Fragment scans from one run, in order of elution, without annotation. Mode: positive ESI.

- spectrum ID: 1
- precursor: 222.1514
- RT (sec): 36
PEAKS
194.0710/999
158.0472/959
176.0591/737
148.0816/342
140.0402/330
139.0751/210
102.0908/178
97.9871/177
212.0699/98
159.0500/95
91.0532/92
122.0609/88
115.9931/83
108.0537/69
195.0628/68
174.0506/62
123.0595/57
124.0670/57
131.0730/56
118.0501/53
177.0619/51
217.0861/50
192.0454/48
205.0573/46
143.0359/42
180.0310/38
102.0314/37
130.0725/37
117.9684/35
133.0611/35
156.0274/35
151.0307/33
202.0842/32
136.0639/31
178.0247/31
//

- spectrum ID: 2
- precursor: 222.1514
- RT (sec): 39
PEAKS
176.0623/999
194.0708/931
158.0499/787
139.0754/379
148.0820/366
140.0364/246
192.0528/121
133.0523/108
195.0741/92
102.0923/90
137.0507/75
121.0626/73
177.0650/69
129.0146/67
165.0308/64
131.0618/61
124.0674/60
134.0086/60
162.0513/57
156.0367/55
91.0480/53
212.0855/45
105.0302/41
159.0522/40
138.9726/39
147.0660/37
125.0561/36
174.0379/36
178.0763/36
136.0798/35
163.9986/35
152.0426/33
//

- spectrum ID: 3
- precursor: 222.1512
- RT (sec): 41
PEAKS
194.0688/999
176.0580/676
158.0476/582
140.0378/301
148.0828/241
139.0758/167
133.0548/79
159.0524/68
174.0397/67
177.0620/66
122.0569/64
102.0922/63
126.0443/63
195.0696/60
136.0753/55
192.0592/55
130.0686/54
196.0780/54
198.0643/54
105.0752/48
212.0840/47
124.0597/46
91.0481/44
138.0643/40
116.0002/39
97.9878/37
114.0033/36
109.9902/35
123.0428/35
147.0147/35
134.0070/31
109.0326/30
//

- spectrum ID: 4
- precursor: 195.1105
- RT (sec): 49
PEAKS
98.0577/999
195.1068/317
137.0588/247
107.0508/214
138.0634/212
128.0514/157
110.0668/152
134.0558/128
119.0504/109
135.0407/103
162.0719/99
117.0476/97
158.0484/95
122.0380/84
147.0686/84
123.0386/82
95.0478/78
99.0636/78
118.0628/78
136.0366/78
140.0395/76
149.1075/68
106.0584/64
146.0644/62
139.1178/60
152.0634/60
100.0704/58
124.1101/58
154.0725/51
//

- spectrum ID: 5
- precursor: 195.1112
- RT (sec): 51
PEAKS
98.0558/999
195.1135/289
134.0546/157
107.0467/107
136.0347/73
138.0628/72
91.0517/71
137.0572/68
154.0706/67
99.0595/56
124.1068/53
119.0529/52
128.0532/49
151.1292/44
122.0394/42
109.0230/41
106.0621/39
150.1072/32
//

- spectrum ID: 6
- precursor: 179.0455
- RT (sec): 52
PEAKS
137.0224/999
121.0626/530
103.0515/502
91.0487/267
136.0482/215
93.0661/183
107.0116/141
109.0269/131
104.0582/111
102.0380/104
120.0465/90
122.0738/85
108.0559/71
119.0481/68
117.0477/66
135.0861/65
105.0394/61
114.9989/54
127.0370/53
92.0544/49
176.0625/49
110.0267/48
139.0179/41
132.0562/40
//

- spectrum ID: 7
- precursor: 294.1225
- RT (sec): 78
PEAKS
136.0612/999
121.0643/904
161.1027/352
137.0515/136
144.0434/115
158.0569/112
164.0971/67
91.0510/56
118.0639/55
180.0992/49
138.0957/48
162.1069/42
122.0716/40
116.1076/32
//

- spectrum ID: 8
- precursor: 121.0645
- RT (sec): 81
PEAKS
103.0518/999
91.0510/670
102.0448/161
121.0631/161
93.0685/132
92.0546/106
94.0390/61
104.0573/46
//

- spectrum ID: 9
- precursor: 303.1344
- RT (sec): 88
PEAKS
195.0922/999
211.0859/895
285.1248/771
283.1097/600
239.0844/393
207.0892/217
212.0872/189
185.0731/184
284.1143/179
240.0905/167
167.0623/153
235.0896/141
196.1024/139
222.0878/136
288.1174/131
237.1132/125
247.0855/121
223.0818/115
286.1249/112
168.0523/104
136.0774/97
255.1137/93
186.0762/88
236.1010/85
182.0919/81
91.0478/75
124.0793/73
263.0983/73
169.0699/71
225.1011/71
249.0981/71
224.0985/69
219.0952/68
135.0586/67
266.1053/65
238.0717/63
//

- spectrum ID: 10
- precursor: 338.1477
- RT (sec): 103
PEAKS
211.1439/999
164.0947/620
279.1036/476
291.1008/358
275.1079/340
293.1209/298
278.0993/170
281.0785/166
277.0877/164
276.0878/145
303.1188/139
319.1098/137
137.0446/132
265.1178/132
212.1451/131
248.0876/120
294.1126/114
263.0926/112
239.0802/110
209.0921/105
266.0953/103
121.0608/101
264.0822/101
320.0929/101
267.1027/100
247.0983/95
295.0998/95
128.1090/93
296.0985/90
261.1003/89
321.1092/86
251.0928/84
165.0942/83
285.1066/80
297.0909/80
225.0952/78
//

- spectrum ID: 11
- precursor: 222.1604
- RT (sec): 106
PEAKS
163.1206/999
121.0733/185
122.0784/170
164.1294/149
135.0941/148
139.0859/129
203.0352/114
149.0930/109
222.1619/109
166.0998/104
91.0568/97
123.0825/87
105.0692/86
148.0934/86
134.0602/84
119.0842/81
151.0793/72
133.0749/71
145.0530/67
177.1373/65
191.0707/59
95.0528/57
181.0291/57
204.0248/54
164.0455/52
159.0905/49
160.1052/47
161.1058/44
93.0638/42
//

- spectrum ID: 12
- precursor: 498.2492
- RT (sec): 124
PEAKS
498.2478/999
100.0731/893
105.0670/853
159.0829/754
135.0793/743
143.0824/717
121.0633/715
147.0810/700
303.1083/674
131.0821/652
133.0670/633
145.0717/599
187.0819/594
119.0832/592
129.0677/569
480.2369/502
175.0770/488
273.1277/475
209.1039/472
195.1101/466
233.1246/441
221.1234/422
185.0949/411
261.1359/399
155.0829/387
213.1167/387
241.1176/387
169.0973/386
249.1276/380
91.0505/378
117.0681/374
207.1138/368
247.1311/365
462.2262/363
275.1328/361
258.1444/346
//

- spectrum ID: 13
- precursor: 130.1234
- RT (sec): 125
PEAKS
130.1208/999
95.0834/452
93.0662/166
100.0707/154
91.0476/128
114.0873/120
102.0863/103
97.0650/94
96.0851/62
116.0724/60
111.0811/42
//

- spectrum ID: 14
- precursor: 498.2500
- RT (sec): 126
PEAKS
498.2470/999
480.2392/351
462.2236/262
303.1060/255
131.0831/237
143.0841/231
211.1145/202
235.1092/188
481.2378/183
261.1293/171
119.0825/170
100.0723/159
263.1307/139
251.1165/130
321.1337/129
219.1183/128
145.0680/123
231.1187/121
105.0676/121
277.1285/116
317.1569/114
123.0464/112
175.0839/112
416.2137/111
233.1255/111
426.2079/111
218.1163/110
133.0703/109
183.1073/108
258.1458/106
237.1143/105
181.0959/104
206.1140/104
451.2114/104
232.1264/103
159.0828/103
//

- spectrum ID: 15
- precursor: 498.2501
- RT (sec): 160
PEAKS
498.2466/999
331.0989/269
291.1039/167
204.1000/159
462.2253/157
480.2356/156
157.0997/149
282.1514/133
444.2155/125
231.1187/124
243.0725/121
138.0529/117
140.0720/113
426.2144/113
239.0991/110
143.0812/109
112.0749/108
496.2322/106
344.1906/99
197.1283/96
253.1245/96
317.1259/95
216.1082/93
266.1624/93
161.0488/91
283.1511/91
213.0997/89
273.1387/88
463.2247/88
348.1321/87
268.1390/86
281.1510/86
481.2234/85
374.2029/82
284.1571/81
226.1208/80
//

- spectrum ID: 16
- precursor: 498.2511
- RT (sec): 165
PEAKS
317.1186/999
335.1281/276
318.1207/224
498.2501/115
289.1252/102
320.1076/95
334.1227/92
285.0955/92
336.1367/68
303.1065/59
105.0678/51
319.1141/47
131.0842/43
480.2403/40
286.1045/39
143.0831/36
290.1300/34
462.2270/32
//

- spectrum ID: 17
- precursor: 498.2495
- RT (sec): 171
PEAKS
317.0854/999
498.2527/852
213.1245/331
171.1129/316
480.2390/304
143.0839/296
131.0832/284
145.0943/276
462.2311/255
105.0686/223
219.1186/216
318.0970/210
353.0886/206
481.2346/188
287.1417/167
315.1573/167
195.1094/166
129.0695/165
156.0897/165
211.1090/160
251.1306/159
305.1505/157
349.0577/157
282.1383/156
135.0758/154
416.2236/147
121.0606/145
334.1227/144
307.1379/143
204.0984/140
496.2331/140
478.2266/139
93.0683/138
169.0985/137
261.1310/135
263.1257/131
//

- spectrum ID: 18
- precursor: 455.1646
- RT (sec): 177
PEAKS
436.1231/999
211.1443/325
437.1299/279
337.2528/209
144.1013/180
398.3095/166
435.1469/132
438.1348/109
420.1166/107
379.1264/104
410.1378/103
455.1706/98
213.1278/94
394.1488/93
393.1183/89
227.1564/81
316.1122/81
344.0946/81
392.1369/77
145.1009/76
319.2547/76
210.1436/74
371.1460/74
408.1136/73
209.1381/72
119.0825/70
291.1048/70
383.1277/70
423.1176/70
279.1016/68
317.0953/68
308.2829/66
405.1084/64
229.1544/61
439.1486/61
184.0976/60
//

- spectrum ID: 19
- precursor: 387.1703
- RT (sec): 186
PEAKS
387.1726/999
323.0919/500
353.2455/293
335.2376/289
285.0757/180
309.0760/174
217.0504/162
270.0529/140
317.2263/103
351.0853/103
371.2610/93
324.0955/91
321.1187/69
308.0686/67
227.1447/67
336.0645/62
279.0977/57
253.1605/56
245.1536/51
271.1759/45
354.2529/40
311.2087/40
372.1419/37
211.1505/35
310.0811/35
297.1896/35
243.1423/33
286.0813/33
295.0944/33
145.1020/33
225.1529/33
261.1621/33
159.1133/33
259.1692/31
275.1786/31
143.0825/30
//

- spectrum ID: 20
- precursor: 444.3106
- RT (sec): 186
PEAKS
209.1330/999
427.1516/976
291.2098/883
408.2867/744
195.1113/732
249.1623/684
157.0981/639
291.1027/633
237.1650/622
251.1806/562
349.2526/556
366.2776/550
384.2950/520
221.1333/518
183.1169/507
98.0933/499
350.2488/499
181.1003/490
159.1141/483
197.1305/477
105.0669/466
239.1755/451
426.1370/424
211.1424/419
235.1506/419
196.1208/409
145.0996/406
317.0876/383
272.2033/377
255.1758/372
119.0840/368
193.1006/357
223.1459/353
133.0982/344
185.1329/344
180.0914/342
//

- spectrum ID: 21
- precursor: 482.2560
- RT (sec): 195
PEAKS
482.2501/999
291.1076/508
464.2409/427
105.0687/414
292.1105/358
131.0836/317
207.1178/301
233.1256/263
209.1211/243
195.1126/242
143.0817/226
213.1222/220
119.0825/208
277.1348/205
107.0828/201
247.1196/186
245.1280/185
261.1385/179
147.0878/177
267.1393/172
181.1015/170
446.2332/170
279.1321/168
93.0685/164
257.1314/163
225.1231/161
183.1138/160
171.1104/159
219.1156/158
129.0696/156
273.1470/156
349.0568/156
163.0771/151
333.1707/150
221.1338/149
268.1592/145
//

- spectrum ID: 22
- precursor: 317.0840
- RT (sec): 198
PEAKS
290.1217/999
291.1235/188
275.0965/171
247.1014/162
274.0888/143
258.0919/38
246.0923/35
//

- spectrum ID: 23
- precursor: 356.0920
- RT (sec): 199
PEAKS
309.0779/999
119.0847/997
145.1000/764
105.0685/661
185.1351/613
159.1158/579
133.0993/560
213.1640/559
254.2029/509
147.1155/488
107.0836/474
247.1702/451
261.1852/445
199.1506/441
211.1503/415
131.0828/373
161.1322/318
157.1002/314
183.1163/313
227.1696/310
203.0327/310
239.1811/310
187.1479/307
259.1700/299
95.0836/285
91.0510/283
245.1534/282
225.1633/250
295.0646/243
121.0968/242
310.0850/229
273.1880/217
109.0991/215
143.0825/215
117.0669/215
171.1144/210
//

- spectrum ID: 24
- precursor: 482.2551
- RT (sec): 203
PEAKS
482.2552/999
291.1071/419
464.2498/374
292.1054/316
105.0675/300
143.0839/278
131.0819/246
207.1181/204
446.2274/202
187.0784/190
260.1581/188
243.1315/179
145.0930/172
181.0987/165
245.1293/160
117.0687/159
237.1232/158
157.0948/150
159.1085/148
225.1178/144
465.2457/144
275.1465/140
169.1008/138
418.2378/138
254.1485/137
273.1290/136
345.1773/136
192.0907/133
261.1554/132
315.1617/131
141.0644/130
213.1228/125
147.0839/123
235.1168/123
353.1771/123
121.0634/122
//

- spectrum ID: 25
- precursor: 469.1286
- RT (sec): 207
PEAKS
407.1292/999
392.1073/488
405.1112/285
408.1350/279
105.0678/211
291.1004/199
406.1213/199
393.1090/170
423.1265/168
377.0971/162
305.1129/155
452.1228/136
131.0793/132
185.1251/117
390.1247/110
397.1057/109
391.1008/104
319.0959/99
439.1160/99
279.1041/98
303.1093/98
119.0908/97
117.0691/94
197.1066/93
451.1347/93
453.1071/93
91.0446/92
389.1199/92
207.1131/91
292.1075/91
425.1217/90
321.1007/87
143.0816/86
183.1039/86
317.0935/86
346.1037/86
//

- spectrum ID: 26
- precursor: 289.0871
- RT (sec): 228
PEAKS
289.0872/999
261.0920/171
246.0677/55
274.0867/39
258.0950/38
262.0963/31
190.0856/23
215.0981/21
219.0707/20
232.0780/19
272.1079/19
111.0825/18
231.0825/16
257.1018/16
229.0990/15
227.2069/14
218.0724/13
224.1275/13
205.0994/11
256.0686/11
273.0761/11
233.0990/10
249.1106/10
95.0800/10
189.0624/10
275.0705/10
//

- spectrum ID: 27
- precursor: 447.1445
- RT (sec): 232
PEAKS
372.1580/999
373.1498/559
291.1008/551
279.1072/321
303.1043/282
317.0818/248
321.1167/247
414.1716/149
361.1464/121
263.0842/106
354.1520/104
292.1071/93
199.0713/89
280.1096/84
293.1230/81
390.1664/74
445.2768/74
355.1386/69
323.1134/68
330.1015/65
304.1099/64
365.0732/64
318.0850/63
173.0624/58
174.0632/58
130.0872/57
216.1002/55
188.0912/53
427.1071/51
275.1198/50
276.0928/50
300.0805/49
305.1071/48
344.1221/47
121.0655/46
329.0497/43
//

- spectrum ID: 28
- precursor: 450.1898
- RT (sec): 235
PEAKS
372.1592/999
373.1555/897
432.1640/858
404.1723/527
291.1001/464
315.1051/369
414.1562/369
436.1186/358
317.0855/342
303.1041/338
293.1197/280
321.1144/278
433.1628/236
374.1563/234
375.1281/232
405.1717/230
130.0802/205
279.1049/203
322.1147/193
313.1098/176
354.1511/176
417.1400/170
362.1452/168
292.1085/158
434.1498/158
280.1036/149
361.1432/147
389.1540/141
127.0857/139
333.1072/139
318.0839/137
331.1011/135
357.2810/135
384.0080/133
400.1300/130
212.0861/128
//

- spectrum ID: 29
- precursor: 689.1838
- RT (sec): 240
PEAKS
349.0538/999
320.1061/318
627.1478/293
669.1595/282
350.0566/223
278.0949/205
305.0822/189
323.0764/172
651.1475/162
670.1622/143
351.0619/139
628.1529/125
623.1519/114
277.0860/114
338.1187/106
321.0724/99
611.1257/82
609.1370/66
652.1511/65
302.0937/61
671.1641/60
324.0740/54
629.1497/53
274.1000/53
263.0722/52
367.0641/51
352.0724/49
626.1478/47
325.0609/45
610.1454/42
279.0949/40
624.1580/40
306.0787/40
308.0497/38
322.0718/37
641.1611/37
//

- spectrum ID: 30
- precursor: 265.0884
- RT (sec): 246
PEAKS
265.0867/999
181.0649/207
199.0699/109
200.0690/59
237.0853/58
182.0645/52
222.0634/49
250.0579/49
236.0806/39
225.0473/34
198.0648/33
150.0984/30
130.1179/23
211.0958/23
192.0805/21
223.0584/20
237.0195/20
109.0996/19
136.0659/17
165.0450/17
//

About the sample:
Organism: Streptomyces sp. QL37
Mass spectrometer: microTOF LC
Preparation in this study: Culture extracts diluted 1:10 and analysed by microTOF LC-MS; media controls diluted 1:10 or 1:100.
Medium: R5 medium
Genotype: overexpression of lugOII under ermE promoter
Data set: Streptomyces species QL37 standards
